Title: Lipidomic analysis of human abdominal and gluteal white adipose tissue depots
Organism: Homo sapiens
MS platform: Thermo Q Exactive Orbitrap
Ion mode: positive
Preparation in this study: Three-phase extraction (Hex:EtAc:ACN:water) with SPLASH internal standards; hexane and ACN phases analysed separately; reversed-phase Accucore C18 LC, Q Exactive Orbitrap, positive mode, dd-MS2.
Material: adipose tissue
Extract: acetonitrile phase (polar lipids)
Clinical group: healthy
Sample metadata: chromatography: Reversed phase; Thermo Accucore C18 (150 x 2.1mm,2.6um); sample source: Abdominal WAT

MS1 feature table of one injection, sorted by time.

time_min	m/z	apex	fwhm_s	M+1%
7.00	408.9203	4.8e4	77	-
7.00	453.3995	4.4e4	19	-
7.04	327.2538	5.3e5	45	22
7.04	485.3620	2.0e5	13	-
7.04	515.8933	1.7e5	245	-
7.04	504.8608	1.3e5	253	-
7.04	505.8650	1.2e5	240	-
7.04	758.5714	1.0e5	37	-
7.04	562.8191	6.9e4	200	-
7.04	363.3115	5.7e4	109	-
7.04	342.8696	5.7e4	40	-
7.04	374.8402	5.4e4	85	-
7.04	784.5886	5.3e4	26	-
7.08	430.9151	6.1e5	269	-
7.08	362.9272	4.9e5	285	-
7.08	464.4325	2.8e5	45	31
7.08	447.9053	2.7e5	253	-
7.08	326.3427	2.6e5	50	-
7.08	647.5141	2.5e5	13	-
7.08	352.8984	2.4e5	250	-
7.08	437.8763	1.7e5	250	-
7.08	290.8673	1.4e5	368	-
7.08	756.5564	1.1e5	24	-
7.08	365.2787	9.0e4	21	-
7.08	491.4068	7.6e4	16	-
7.08	294.2414	7.1e4	48	-
7.08	966.7985	6.2e4	13	-
7.08	439.8730	6.0e4	40	-
7.08	443.8334	5.9e4	141	-
7.08	273.1856	5.9e4	53	-
7.08	376.2708	5.7e4	112	-
7.08	670.5643	5.6e4	82	-
7.13	368.8836	2.3e5	341	-
7.13	436.8719	2.0e5	282	-
7.13	971.7542	1.7e5	21	56
7.13	530.4431	1.4e5	48	-
7.13	422.8829	1.1e5	248	-
7.13	659.2892	1.0e5	40	-
7.13	782.5714	9.5e4	37	-
7.13	964.7840	8.1e4	16	-
